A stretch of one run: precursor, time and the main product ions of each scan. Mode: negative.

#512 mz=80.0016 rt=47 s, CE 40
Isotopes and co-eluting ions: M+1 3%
strong (>30%): 80.0016
weak (<5%): 50.7646 54.7087 66.8839 73.4158

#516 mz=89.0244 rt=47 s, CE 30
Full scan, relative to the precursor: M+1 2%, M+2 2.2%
strong (>30%): 89.0245
weak (<5%): 70.4121

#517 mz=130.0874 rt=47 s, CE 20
strong (>30%): 130.0871
medium (5-30%): 50.9051

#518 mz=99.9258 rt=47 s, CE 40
strong (>30%): 99.9259
weak (<5%): 51.8137

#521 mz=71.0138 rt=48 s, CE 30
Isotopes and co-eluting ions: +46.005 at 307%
strong (>30%): 71.0138
medium (5-30%): 63.9063

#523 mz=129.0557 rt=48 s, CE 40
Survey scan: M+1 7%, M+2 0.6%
strong (>30%): 55.6879

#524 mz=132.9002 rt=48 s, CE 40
strong (>30%): 132.9003
medium (5-30%): 115.0042
weak (<5%): 97.9323 115.9204

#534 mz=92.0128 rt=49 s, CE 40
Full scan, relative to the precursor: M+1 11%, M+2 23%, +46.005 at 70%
strong (>30%): 65.0148 66.0098
medium (5-30%): 71.5208 83.8322

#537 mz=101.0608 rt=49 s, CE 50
strong (>30%): 100.9263 100.9463 101.0609
medium (5-30%): 100.9337

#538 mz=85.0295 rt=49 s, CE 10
strong (>30%): 84.9906 85.0043
medium (5-30%): 84.9515 85.0295

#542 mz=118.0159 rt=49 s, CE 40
strong (>30%): 100.9260
medium (5-30%): 90.0097 118.0160
weak (<5%): 101.9244

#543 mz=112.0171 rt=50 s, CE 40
strong (>30%): 68.0018 68.9957
medium (5-30%): 69.0093

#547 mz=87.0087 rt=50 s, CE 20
strong (>30%): 50.7034 52.2937 76.2333 79.6860

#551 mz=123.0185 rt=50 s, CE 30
strong (>30%): 66.4860 79.9577

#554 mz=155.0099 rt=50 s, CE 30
strong (>30%): 96.9602
medium (5-30%): 72.1018 98.0014 126.0523

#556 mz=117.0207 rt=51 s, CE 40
strong (>30%): 99.9258

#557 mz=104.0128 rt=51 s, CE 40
strong (>30%): 104.0128
medium (5-30%): 55.3392

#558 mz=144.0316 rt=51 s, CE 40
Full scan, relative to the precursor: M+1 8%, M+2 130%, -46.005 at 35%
strong (>30%): 144.0317
medium (5-30%): 55.9322 81.0446 99.9260 117.0211

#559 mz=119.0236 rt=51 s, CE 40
strong (>30%): 66.0097 76.9701 101.9238
medium (5-30%): 65.0148 92.0130 93.0210 94.9807 99.9260
weak (<5%): 54.9445 101.0074

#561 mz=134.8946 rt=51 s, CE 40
strong (>30%): 134.8947
weak (<5%): 66.0098 92.0266 93.0207 93.0347 99.9258 108.0318 120.0214

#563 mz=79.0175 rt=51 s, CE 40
strong (>30%): 78.9190 78.9593 79.0176

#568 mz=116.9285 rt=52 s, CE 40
strong (>30%): 100.9259
medium (5-30%): 90.0097
weak (<5%): 55.6026 81.9252 112.3314

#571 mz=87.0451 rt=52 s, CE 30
strong (>30%): 87.0034
medium (5-30%): 87.0452

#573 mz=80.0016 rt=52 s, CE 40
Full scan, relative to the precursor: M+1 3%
strong (>30%): 80.0016
weak (<5%): 63.2336

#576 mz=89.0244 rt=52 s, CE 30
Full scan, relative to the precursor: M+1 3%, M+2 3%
strong (>30%): 89.0244
weak (<5%): 66.1910

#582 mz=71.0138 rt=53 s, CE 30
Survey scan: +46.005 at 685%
strong (>30%): 71.0140

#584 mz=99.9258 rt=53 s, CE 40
strong (>30%): 99.9258
weak (<5%): 85.3657 95.0887

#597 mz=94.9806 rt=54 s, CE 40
strong (>30%): 76.9701 94.9807

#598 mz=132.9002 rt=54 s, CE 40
strong (>30%): 132.9003
medium (5-30%): 97.9319
weak (<5%): 89.9503

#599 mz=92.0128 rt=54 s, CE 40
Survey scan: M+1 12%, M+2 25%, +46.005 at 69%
strong (>30%): 65.0149 66.0100
medium (5-30%): 83.0821

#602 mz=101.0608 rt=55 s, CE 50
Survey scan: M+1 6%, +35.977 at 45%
strong (>30%): 101.0609
medium (5-30%): 59.0138

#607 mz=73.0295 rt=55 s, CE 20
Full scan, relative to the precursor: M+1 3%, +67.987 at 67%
strong (>30%): 64.7959

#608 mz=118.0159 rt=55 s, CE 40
strong (>30%): 100.9259
medium (5-30%): 90.0098 118.0159
weak (<5%): 101.9244

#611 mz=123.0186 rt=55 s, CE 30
strong (>30%): 66.3708 79.9575
medium (5-30%): 56.5180 73.8286 88.3562

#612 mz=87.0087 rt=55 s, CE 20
strong (>30%): 57.3160 66.4530

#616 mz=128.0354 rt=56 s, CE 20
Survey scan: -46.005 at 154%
strong (>30%): 128.0355
medium (5-30%): 100.8054

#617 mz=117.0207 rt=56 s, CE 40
strong (>30%): 99.9258
medium (5-30%): 117.0209

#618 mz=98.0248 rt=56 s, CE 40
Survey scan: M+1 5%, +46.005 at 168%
strong (>30%): 98.0245
medium (5-30%): 51.8848 52.9092 57.7943 76.2265

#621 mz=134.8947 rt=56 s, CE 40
strong (>30%): 134.8949
weak (<5%): 66.0099 92.0270 93.0208 93.0345 99.9260 108.0319 120.0219

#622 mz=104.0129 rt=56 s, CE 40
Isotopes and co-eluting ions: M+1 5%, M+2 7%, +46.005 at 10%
strong (>30%): 104.0131
medium (5-30%): 69.0279 69.4044

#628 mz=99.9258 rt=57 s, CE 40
strong (>30%): 94.3293 99.9257

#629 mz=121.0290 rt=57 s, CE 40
strong (>30%): 121.0288
medium (5-30%): 65.0145 93.0209 94.0240

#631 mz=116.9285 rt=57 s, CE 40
strong (>30%): 100.9260
weak (<5%): 50.7302 51.4825 90.0099 116.9280

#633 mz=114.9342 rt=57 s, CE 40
strong (>30%): 114.9341
medium (5-30%): 97.9314
weak (<5%): 59.0139 59.0420 84.9385 86.9545 99.9259 101.1266

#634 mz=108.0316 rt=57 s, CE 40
strong (>30%): 66.0098 108.0313
medium (5-30%): 65.0147

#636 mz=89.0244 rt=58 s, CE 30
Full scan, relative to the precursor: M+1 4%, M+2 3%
strong (>30%): 89.0245

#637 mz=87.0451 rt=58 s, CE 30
strong (>30%): 87.0453
medium (5-30%): 59.0906 67.0169 81.9295

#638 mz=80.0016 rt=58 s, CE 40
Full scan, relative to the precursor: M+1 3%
strong (>30%): 80.0016
weak (<5%): 64.2677

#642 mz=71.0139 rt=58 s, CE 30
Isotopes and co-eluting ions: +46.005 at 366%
strong (>30%): 71.0140

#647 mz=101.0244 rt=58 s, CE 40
strong (>30%): 100.9268 100.9328 100.9461 101.0608
medium (5-30%): 100.9612

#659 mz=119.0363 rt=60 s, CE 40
strong (>30%): 66.0099 76.9701 101.9239 119.0359
medium (5-30%): 92.0130 93.0210 94.9809 99.9261 101.0068

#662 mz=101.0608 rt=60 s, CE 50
strong (>30%): 101.0609
medium (5-30%): 59.0140 84.9515

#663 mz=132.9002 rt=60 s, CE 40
strong (>30%): 132.9003
weak (<5%): 71.0135 89.1261 97.9313 115.9214

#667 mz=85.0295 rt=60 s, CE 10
strong (>30%): 85.0297
medium (5-30%): 57.9934

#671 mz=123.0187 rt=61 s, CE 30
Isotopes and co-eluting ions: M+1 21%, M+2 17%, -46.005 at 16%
strong (>30%): 79.9575
medium (5-30%): 60.5546 71.4904

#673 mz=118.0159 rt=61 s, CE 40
strong (>30%): 100.9260 118.0160
medium (5-30%): 90.0098
weak (<5%): 66.0097 101.9243

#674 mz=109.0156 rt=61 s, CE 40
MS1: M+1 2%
strong (>30%): 109.0157
weak (<5%): 54.9948

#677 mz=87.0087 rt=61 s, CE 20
strong (>30%): 52.6538 70.0979 79.3358

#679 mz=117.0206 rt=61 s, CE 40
strong (>30%): 99.9258
medium (5-30%): 117.0207

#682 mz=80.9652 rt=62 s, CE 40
strong (>30%): 80.9652
medium (5-30%): 55.0217

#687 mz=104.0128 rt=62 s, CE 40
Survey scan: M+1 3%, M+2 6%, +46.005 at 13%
strong (>30%): 104.0129
medium (5-30%): 56.2803 64.9455 85.0681

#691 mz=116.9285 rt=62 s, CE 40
strong (>30%): 100.9260
weak (<5%): 77.3836 88.5448 89.2229 90.0098

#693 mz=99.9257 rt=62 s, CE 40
strong (>30%): 99.9258
weak (<5%): 57.7531

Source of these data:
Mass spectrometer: Thermo Orbitrap Exploris 120
Run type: pooled QC
Sample: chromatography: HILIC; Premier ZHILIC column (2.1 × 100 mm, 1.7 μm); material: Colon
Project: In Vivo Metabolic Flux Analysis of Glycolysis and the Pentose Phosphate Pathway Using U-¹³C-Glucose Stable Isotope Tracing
